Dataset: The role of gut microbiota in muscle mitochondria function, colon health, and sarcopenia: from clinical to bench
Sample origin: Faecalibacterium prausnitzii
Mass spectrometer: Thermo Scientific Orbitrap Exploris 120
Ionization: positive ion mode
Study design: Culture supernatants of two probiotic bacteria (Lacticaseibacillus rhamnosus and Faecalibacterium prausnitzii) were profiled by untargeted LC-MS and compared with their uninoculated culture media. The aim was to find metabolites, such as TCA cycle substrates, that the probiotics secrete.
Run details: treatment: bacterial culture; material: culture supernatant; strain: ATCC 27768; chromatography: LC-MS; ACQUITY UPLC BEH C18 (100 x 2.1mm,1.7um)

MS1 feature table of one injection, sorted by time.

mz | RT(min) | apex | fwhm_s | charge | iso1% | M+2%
270.1 | 3.15 | 1.4e6 | 3 | - | - | -
308.0 | 3.15 | 1.0e6 | 3 | - | - | -
277.0 | 3.15 | 8.8e5 | 3 | - | - | -
687.7 | 3.15 | 3.0e5 | 3 | - | - | -
191.1 | 3.16 | 2.8e6 | 3 | - | - | -
385.1 | 3.16 | 2.4e6 | 5 | 1 | 14 | -
293.1 | 3.16 | 2.2e6 | 3 | - | - | -
437.2 | 3.16 | 1.6e6 | 4 | - | - | -
711.2 | 3.16 | 1.5e6 | 3 | - | - | -
322.2 | 3.16 | 1.4e6 | 3 | 1 | 15 | -
333.2 | 3.16 | 1.4e6 | 7 | - | - | -
472.2 | 3.16 | 1.3e6 | 3 | - | - | -
315.1 | 3.16 | 1.2e6 | 3 | 1 | 13 | -
286.2 | 3.16 | 8.5e5 | 7 | - | - | -
267.0 | 3.16 | 8.3e5 | 3 | - | - | -
324.1 | 3.16 | 8.2e5 | 3 | - | - | -
371.1 | 3.16 | 7.0e5 | 4 | - | - | -
477.2 | 3.16 | 6.9e5 | 3 | - | - | -
597.2 | 3.16 | 6.5e5 | 3 | - | - | -
639.2 | 3.16 | 5.9e5 | 3 | 1 | 45 | -
488.3 | 3.16 | 5.3e5 | 3 | - | - | -
145.1 | 3.16 | 4.6e5 | 2 | - | - | -
515.2 | 3.16 | 4.3e5 | 3 | - | - | -
181.1 | 3.16 | 2.5e5 | 5 | - | - | -
307.1 | 3.16 | 2.4e5 | 3 | - | - | -
750.3 | 3.19 | 3.7e6 | 4 | - | - | -
428.2 | 3.19 | 3.3e6 | 3 | 1 | 17 | -
357.2 | 3.19 | 2.8e6 | 5 | 1 | 16 | -
635.3 | 3.19 | 2.5e6 | 4 | 1 | 37 | -
387.3 | 3.19 | 1.9e6 | 3 | - | - | -
876.4 | 3.19 | 1.7e6 | 6 | 1 | 37 | 23
395.2 | 3.19 | 1.3e6 | 4 | 1 | 20 | -
380.2 | 3.19 | 1.1e6 | 3 | - | - | -
269.2 | 3.19 | 9.4e5 | 5 | - | - | -
183.1 | 3.19 | 8.1e5 | 5 | - | - | -
685.3 | 3.19 | 8.0e5 | 5 | - | - | -
647.4 | 3.19 | 7.2e5 | 3 | 1 | 42 | -
642.3 | 3.19 | 6.2e5 | 5 | - | - | -
746.4 | 3.19 | 4.2e5 | 3 | - | - | -
654.3 | 3.19 | 4.2e5 | 4 | - | - | -
418.2 | 3.19 | 4.1e5 | 11 | - | - | -
939.5 | 3.19 | 3.7e5 | 7 | - | - | -
777.4 | 3.19 | 2.7e5 | 3 | - | - | -
524.3 | 3.20 | 3.4e6 | 5 | - | - | -
74.9 | 3.20 | 2.4e6 | 3 | - | - | -
79.1 | 3.20 | 2.0e6 | 3 | - | - | -
614.3 | 3.20 | 1.2e6 | 7 | - | - | -
619.8 | 3.20 | 1.2e6 | 3 | 1 | 39 | -
978.6 | 3.20 | 9.8e5 | 5 | 1 | 43 | -
75.0 | 3.20 | 8.2e5 | 3 | - | - | -
772.4 | 3.20 | 7.0e5 | 4 | - | - | -
79.3 | 3.20 | 6.9e5 | 3 | - | - | -
791.3 | 3.20 | 6.4e5 | 5 | - | - | -
600.8 | 3.20 | 4.7e5 | 3 | - | - | -
663.4 | 3.20 | 4.4e5 | 4 | - | - | -
129.1 | 3.20 | 3.4e5 | 5 | - | - | -
458.2 | 3.20 | 3.1e5 | 7 | - | - | -
383.1 | 3.20 | 2.9e5 | 5 | - | - | -
303.2 | 3.21 | 3.1e6 | 7 | 1 | 12 | 28
341.1 | 3.21 | 1.9e6 | 3 | - | - | -
184.1 | 3.21 | 1.8e6 | 3 | - | - | -
696.3 | 3.21 | 1.5e6 | 4 | - | - | -
125.0 | 3.21 | 6.3e5 | 3 | - | - | -
667.4 | 3.21 | 5.9e5 | 4 | - | - | -
1016.5 | 3.21 | 5.8e5 | 3 | - | - | -
340.1 | 3.21 | 5.1e5 | 3 | - | - | -
810.4 | 3.21 | 4.1e5 | 4 | 1 | 57 | -
125.1 | 3.21 | 3.6e5 | 3 | - | - | -
495.2 | 3.21 | 3.0e5 | 3 | - | - | -
415.2 | 3.21 | 2.4e5 | 6 | - | - | -
230.1 | 3.22 | 3.6e6 | 3 | 1 | 11 | -
1117.6 | 3.22 | 3.6e6 | 4 | 1 | 57 | -
317.2 | 3.22 | 1.6e6 | 5 | 1 | 18 | -
355.1 | 3.22 | 1.3e6 | 4 | - | - | -
203.1 | 3.22 | 8.6e5 | 4 | - | - | -
292.1 | 3.22 | 6.9e5 | 4 | - | - | -
394.2 | 3.22 | 5.8e5 | 3 | - | - | -
100.1 | 3.22 | 5.6e5 | 5 | - | - | -
144.1 | 3.22 | 4.5e5 | 5 | - | - | -
334.2 | 3.22 | 4.4e5 | 5 | - | - | -
634.3 | 3.22 | 4.1e5 | 4 | - | - | -
827.4 | 3.22 | 3.5e5 | 3 | - | - | -
189.1 | 3.22 | 3.3e5 | 7 | - | - | -
460.2 | 3.22 | 3.1e5 | 5 | - | - | -
127.1 | 3.22 | 3.1e5 | 3 | - | - | -
147.1 | 3.22 | 2.7e5 | 3 | - | - | -
373.2 | 3.23 | 2.6e6 | 3 | - | - | -
504.2 | 3.23 | 2.6e6 | 3 | 1 | 21 | 10
374.2 | 3.23 | 1.8e6 | 6 | 1 | 23 | -
641.3 | 3.23 | 1.6e6 | 5 | - | - | -
422.2 | 3.23 | 1.2e6 | 5 | - | - | -
371.2 | 3.23 | 1.1e6 | 4 | - | - | -
411.2 | 3.23 | 1.1e6 | 3 | - | - | -
711.4 | 3.23 | 1.0e6 | 5 | - | - | -
83.5 | 3.23 | 1.0e6 | 5 | - | - | -
542.2 | 3.23 | 9.5e5 | 5 | 1 | 32 | 19
364.1 | 3.23 | 8.6e5 | 3 | - | - | -
453.2 | 3.23 | 8.1e5 | 10 | - | - | -
300.2 | 3.23 | 7.9e5 | 3 | - | - | -
356.2 | 3.23 | 7.2e5 | 9 | - | - | -
814.5 | 3.23 | 7.1e5 | 4 | 1 | 48 | -
337.2 | 3.23 | 6.5e5 | 5 | - | - | -
195.1 | 3.23 | 6.5e5 | 3 | - | - | -
412.2 | 3.23 | 6.3e5 | 7 | - | - | -
732.4 | 3.23 | 5.9e5 | 2 | - | - | -
413.2 | 3.23 | 5.6e5 | 8 | - | - | -
827.3 | 3.23 | 4.9e5 | 5 | - | - | -
399.2 | 3.23 | 4.4e5 | 5 | - | - | -
83.6 | 3.23 | 3.9e5 | 4 | - | - | -
126.1 | 3.23 | 3.9e5 | 17 | - | - | -
213.1 | 3.23 | 3.4e5 | 5 | - | - | -
451.2 | 3.23 | 2.9e5 | 5 | - | - | -
652.4 | 3.23 | 2.8e5 | 5 | - | - | -
180.1 | 3.23 | 2.6e5 | 5 | - | - | -
407.2 | 3.23 | 2.6e5 | 5 | - | - | -
143.1 | 3.23 | 2.3e5 | 5 | - | - | -
430.2 | 3.24 | 3.5e6 | 3 | 1 | 25 | -
578.3 | 3.24 | 2.7e6 | 3 | 1 | 32 | -
613.2 | 3.24 | 1.8e6 | 3 | - | - | -
470.2 | 3.24 | 1.4e6 | 3 | - | - | -
315.0 | 3.24 | 1.3e6 | 3 | - | - | -
468.2 | 3.24 | 1.0e6 | 3 | - | - | -
130.1 | 3.24 | 1.0e6 | 11 | - | - | -
461.3 | 3.24 | 9.0e5 | 3 | - | - | -
452.2 | 3.24 | 8.9e5 | 3 | - | - | -
253.1 | 3.24 | 8.4e5 | 3 | - | - | -
310.1 | 3.24 | 8.3e5 | 3 | - | - | -
351.2 | 3.24 | 7.7e5 | 7 | - | - | -
808.4 | 3.24 | 6.4e5 | 5 | - | - | -
104.1 | 3.24 | 6.1e5 | 4 | - | - | -
711.9 | 3.24 | 6.0e5 | 5 | - | - | -
852.4 | 3.24 | 5.9e5 | 7 | 1 | 42 | -
871.4 | 3.24 | 5.1e5 | 4 | - | - | -
537.2 | 3.24 | 4.8e5 | 3 | - | - | -
728.4 | 3.24 | 4.5e5 | 3 | - | - | -
159.1 | 3.24 | 4.5e5 | 3 | - | - | -
511.3 | 3.24 | 4.3e5 | 9 | - | - | -
389.1 | 3.24 | 2.9e5 | 6 | - | - | -
793.4 | 3.24 | 2.7e5 | 5 | - | - | -
425.2 | 3.24 | 2.7e5 | 5 | - | - | -
363.2 | 3.24 | 2.6e5 | 3 | - | - | -
262.1 | 3.25 | 3.0e6 | 3 | - | - | -
131.1 | 3.25 | 2.0e6 | 4 | - | - | -
300.1 | 3.25 | 1.9e6 | 3 | - | - | -
174.1 | 3.25 | 1.8e6 | 10 | - | - | -
433.2 | 3.25 | 1.7e6 | 3 | - | - | -
366.2 | 3.25 | 1.7e6 | 7 | - | - | -
336.2 | 3.25 | 1.7e6 | 3 | - | - | -
344.0 | 3.25 | 1.4e6 | 2 | - | - | -
225.1 | 3.25 | 1.3e6 | 3 | - | - | -
197.1 | 3.25 | 9.2e5 | 3 | - | - | -
244.1 | 3.25 | 8.4e5 | 4 | - | - | -
1011.6 | 3.25 | 7.8e5 | 4 | - | - | -
902.5 | 3.25 | 7.7e5 | 3 | 1 | 51 | -
925.5 | 3.25 | 7.1e5 | 3 | - | - | -
148.1 | 3.25 | 6.9e5 | 5 | - | - | -
112.1 | 3.25 | 6.9e5 | 7 | - | - | -
157.1 | 3.25 | 6.9e5 | 3 | - | - | -
680.4 | 3.25 | 6.5e5 | 5 | - | - | -
160.1 | 3.25 | 5.8e5 | 3 | - | - | -
393.1 | 3.25 | 5.2e5 | 3 | - | - | -
550.3 | 3.25 | 4.3e5 | 7 | - | - | -
633.4 | 3.25 | 3.1e5 | 3 | - | - | -
234.1 | 3.25 | 3.0e5 | 8 | - | - | -
679.9 | 3.27 | 1.0e6 | 3 | - | - | -
384.0 | 3.27 | 8.8e5 | 3 | - | - | -
220.1 | 3.27 | 2.5e5 | 6 | - | - | -
84.4 | 3.28 | 3.4e6 | 3 | - | - | -
88.6 | 3.28 | 1.6e6 | 5 | - | - | -
562.3 | 3.28 | 1.4e6 | 8 | - | - | -
850.4 | 3.28 | 1.2e6 | 4 | 1 | 47 | -
800.4 | 3.28 | 1.0e6 | 4 | - | - | -
414.2 | 3.28 | 1.0e6 | 7 | - | - | -
842.5 | 3.28 | 1.0e6 | 3 | - | - | -
257.2 | 3.28 | 9.9e5 | 4 | - | - | -
263.1 | 3.28 | 9.9e5 | 3 | - | - | -
498.3 | 3.28 | 9.6e5 | 3 | - | - | -
660.9 | 3.28 | 9.4e5 | 5 | - | - | -
661.4 | 3.28 | 8.5e5 | 3 | - | - | -
499.3 | 3.28 | 7.9e5 | 3 | - | - | -
1022.6 | 3.28 | 6.8e5 | 5 | - | - | -
392.2 | 3.28 | 6.0e5 | 3 | - | - | -
424.2 | 3.28 | 4.2e5 | 4 | - | - | -
426.2 | 3.28 | 3.0e5 | 7 | - | - | -
410.2 | 3.28 | 2.8e5 | 8 | - | - | -
501.8 | 3.28 | 2.7e5 | 5 | - | - | -
543.3 | 3.28 | 2.4e5 | 8 | - | - | -
429.2 | 3.28 | 2.2e5 | 5 | - | - | -
528.3 | 3.29 | 2.9e6 | 5 | - | - | -
983.6 | 3.29 | 1.8e6 | 3 | 1 | 64 | -
408.2 | 3.29 | 1.8e6 | 9 | - | - | -
812.4 | 3.29 | 1.7e6 | 3 | - | - | -
510.2 | 3.29 | 1.4e6 | 3 | - | - | -
169.2 | 3.29 | 1.2e6 | 2 | - | - | -
646.3 | 3.29 | 1.2e6 | 7 | - | - | -
745.4 | 3.29 | 1.0e6 | 6 | - | - | -
738.4 | 3.29 | 9.3e5 | 9 | - | - | -
600.3 | 3.29 | 8.9e5 | 3 | - | - | -
248.1 | 3.29 | 7.4e5 | 7 | - | - | -
724.4 | 3.29 | 6.4e5 | 3 | - | - | -
